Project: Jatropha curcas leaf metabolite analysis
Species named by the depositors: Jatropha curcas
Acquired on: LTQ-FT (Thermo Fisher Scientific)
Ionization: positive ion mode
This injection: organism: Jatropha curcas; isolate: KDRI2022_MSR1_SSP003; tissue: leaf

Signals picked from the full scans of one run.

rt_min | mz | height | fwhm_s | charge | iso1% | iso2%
18.11 | 304.641 | 8.4e3 | 21 | - | - | -
18.11 | 405.459 | 4.5e3 | 21 | - | - | -
18.11 | 611.278 | 3.2e3 | 30 | - | - | -
18.11 | 391.284 | 3.1e3 | 37 | - | - | -
18.11 | 579.270 | 2.8e3 | 84 | - | - | -
18.11 | 377.047 | 2.7e3 | 42 | - | - | -
18.14 | 397.111 | 1.9e4 | 10 | - | - | -
18.14 | 392.155 | 1.0e4 | 10 | - | - | -
18.14 | 459.081 | 5.5e3 | 8 | - | - | -
18.14 | 814.973 | 4.2e3 | 51 | 1 | 43 | -
18.14 | 397.100 | 3.3e3 | 8 | - | - | -
18.14 | 294.264 | 3.0e3 | 20 | - | - | -
18.16 | 236.184 | 1.5e4 | 49 | - | - | -
18.16 | 816.970 | 5.5e3 | 35 | - | - | -
18.16 | 305.136 | 5.4e3 | 15 | - | - | -
18.16 | 415.197 | 3.2e3 | 17 | - | - | -
18.16 | 539.628 | 3.2e3 | 11 | - | - | -
18.16 | 359.748 | 2.7e3 | 26 | - | - | -
18.19 | 382.029 | 4.2e3 | 15 | - | - | -
18.28 | 271.189 | 1.4e4 | 8 | 1 | 25 | -
18.28 | 539.584 | 3.3e3 | 18 | - | - | -
18.28 | 539.552 | 2.9e3 | 24 | - | - | -
18.30 | 249.206 | 5.9e3 | 10 | - | - | -
18.33 | 405.207 | 5.7e3 | 16 | - | - | -
18.33 | 311.001 | 4.9e3 | 26 | - | - | -
18.33 | 818.968 | 2.8e3 | 45 | - | - | -
18.33 | 829.891 | 2.8e3 | 15 | - | - | -
18.36 | 304.634 | 7.0e3 | 39 | - | - | -
18.38 | 843.456 | 4.0e3 | 19 | - | - | -
18.38 | 832.398 | 2.7e3 | 24 | 2 | 109 | -
18.41 | 379.039 | 1.6e4 | 9 | - | - | -
18.41 | 304.641 | 8.9e3 | 39 | - | - | -
18.41 | 405.208 | 5.8e3 | 19 | 2 | 25 | -
18.41 | 405.196 | 4.8e3 | 39 | - | - | -
18.41 | 405.447 | 3.9e3 | 24 | - | - | -
18.41 | 356.909 | 3.3e3 | 22 | - | - | -
18.41 | 1045.262 | 2.9e3 | 9 | - | - | -
18.48 | 540.947 | 8.1e3 | 35 | 3 | 51 | -
18.48 | 405.459 | 4.2e3 | 19 | - | - | -
18.48 | 319.136 | 4.0e3 | 9 | - | - | -
18.48 | 551.352 | 3.0e3 | 81 | - | - | -
18.51 | 235.183 | 9.8e3 | 11 | - | - | -
18.51 | 249.206 | 6.4e3 | 21 | - | - | -
18.54 | 271.188 | 1.6e4 | 34 | 1 | 20 | -
18.54 | 208.039 | 5.1e3 | 14 | - | - | -
18.54 | 415.449 | 3.7e3 | 5 | - | - | -
18.56 | 818.414 | 3.1e3 | 43 | - | - | -
18.67 | 553.931 | 6.4e3 | 27 | - | - | -
18.67 | 491.336 | 6.1e3 | 56 | - | - | -
18.67 | 208.040 | 4.4e3 | 5 | - | - | -
18.67 | 405.447 | 4.0e3 | 28 | - | - | -
18.67 | 415.198 | 3.9e3 | 15 | - | - | -
18.70 | 540.947 | 8.5e3 | 82 | - | - | -
18.70 | 570.326 | 5.5e3 | 37 | - | - | -
18.70 | 832.398 | 3.3e3 | 38 | - | - | -
18.73 | 626.279 | 3.3e3 | 67 | - | - | -
18.76 | 470.357 | 5.7e3 | 27 | - | - | -
18.76 | 382.029 | 4.6e3 | 17 | - | - | -
18.79 | 852.393 | 3.0e3 | 15 | - | - | -
18.82 | 641.272 | 2.8e3 | 12 | - | - | -
18.84 | 553.262 | 1.4e4 | 27 | - | - | -
18.84 | 304.634 | 7.4e3 | 26 | - | - | -
18.84 | 405.196 | 4.9e3 | 26 | - | - | -
18.84 | 610.298 | 4.7e3 | 82 | - | - | -
18.84 | 405.459 | 4.3e3 | 42 | - | - | -
18.84 | 541.282 | 4.1e3 | 15 | - | - | -
18.84 | 829.389 | 2.8e3 | 17 | - | - | -
18.87 | 469.354 | 1.8e4 | 67 | - | - | -
18.87 | 311.995 | 1.5e4 | 85 | 1 | 14 | -
18.87 | 511.142 | 1.1e4 | 10 | - | - | -
18.87 | 506.187 | 1.0e4 | 8 | - | - | -
18.87 | 305.142 | 5.3e3 | 103 | - | - | -
18.87 | 405.208 | 4.8e3 | 30 | 2 | 29 | -
18.87 | 266.233 | 3.9e3 | 49 | - | - | -
18.87 | 739.240 | 3.1e3 | 30 | - | - | -
18.87 | 469.339 | 2.8e3 | 143 | - | - | -
18.96 | 382.029 | 3.4e3 | 15 | - | - | -
18.98 | 309.004 | 5.5e3 | 39 | - | - | -
19.01 | 311.001 | 6.5e3 | 33 | - | - | -
19.03 | 208.039 | 6.4e3 | 23 | - | - | -
19.09 | 379.039 | 1.9e4 | 25 | - | - | -
19.09 | 271.188 | 1.7e4 | 16 | - | - | -
19.09 | 304.641 | 9.3e3 | 21 | - | - | -
19.09 | 822.410 | 6.7e3 | 76 | - | - | -
19.09 | 377.032 | 5.4e3 | 85 | - | - | -
19.09 | 305.136 | 5.0e3 | 58 | - | - | -
19.09 | 820.980 | 3.2e3 | 48 | - | - | -
19.09 | 213.018 | 3.0e3 | 11 | - | - | -
19.14 | 553.262 | 1.5e4 | 78 | - | - | -
19.14 | 540.613 | 1.1e4 | 122 | - | - | -
19.14 | 381.036 | 8.8e3 | 21 | - | - | -
19.14 | 304.634 | 7.6e3 | 15 | - | - | -
19.14 | 405.197 | 4.4e3 | 39 | - | - | -
19.14 | 843.456 | 4.3e3 | 12 | - | - | -
19.14 | 415.198 | 3.7e3 | 13 | - | - | -
19.14 | 541.281 | 3.3e3 | 13 | - | - | -
19.14 | 609.304 | 3.2e3 | 12 | - | - | -
19.17 | 309.004 | 5.6e3 | 26 | - | - | -
19.17 | 382.029 | 4.4e3 | 28 | - | - | -
19.17 | 266.233 | 3.8e3 | 18 | - | - | -
